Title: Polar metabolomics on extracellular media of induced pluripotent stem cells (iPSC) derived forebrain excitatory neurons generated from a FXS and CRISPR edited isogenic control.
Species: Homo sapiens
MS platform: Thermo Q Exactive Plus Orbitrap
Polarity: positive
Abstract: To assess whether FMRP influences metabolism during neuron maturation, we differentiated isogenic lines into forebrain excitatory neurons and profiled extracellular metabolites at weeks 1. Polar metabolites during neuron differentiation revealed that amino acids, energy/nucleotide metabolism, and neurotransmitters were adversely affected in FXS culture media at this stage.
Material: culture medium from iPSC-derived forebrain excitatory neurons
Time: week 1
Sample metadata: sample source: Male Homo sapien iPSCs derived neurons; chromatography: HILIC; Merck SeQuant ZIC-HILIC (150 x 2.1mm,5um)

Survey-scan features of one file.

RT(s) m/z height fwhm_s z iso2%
144 869.237 3.1e5 7 1 -
144 388.254 2.8e5 9 - -
144 152.071 2.5e5 10 - -
144 304.248 2.5e5 11 - -
144 383.217 1.3e5 30 - -
144 223.119 1.2e5 10 - -
144 354.205 1.1e5 7 - -
144 800.265 1.0e5 6 - -
144 279.170 1.0e5 11 - -
144 240.232 1.0e5 10 - -
145 344.228 3.8e5 9 - -
145 799.195 3.0e5 7 - -
145 891.218 2.5e5 9 1 -
145 245.186 1.9e5 10 - -
145 97.029 1.6e5 9 - -
145 347.103 1.5e5 7 - -
145 214.144 1.1e5 76 - -
145 327.201 1.0e5 7 - -
145 206.154 8.5e4 40 - -
145 144.927 6.8e4 24 - -
145 232.154 6.4e4 7 - -
145 558.196 6.0e4 9 - -
145 283.165 5.9e4 26 - -
145 140.071 3.9e4 9 - -
146 244.059 2.1e5 50 - -
146 313.176 1.6e5 11 - -
146 142.086 1.5e5 156 - -
146 174.128 1.3e5 168 - -
146 198.112 1.2e5 20 - -
146 201.160 1.1e5 14 - -
146 212.164 1.0e5 10 - -
146 196.119 9.0e4 10 - -
146 96.064 5.0e4 13 - -
148 283.175 2.6e5 9 - -
148 300.201 2.6e5 7 - -
148 460.159 2.0e5 9 - -
148 315.264 2.0e5 6 - -
148 468.128 1.7e5 6 - -
148 188.071 1.7e5 7 - -
148 567.163 1.6e5 13 - -
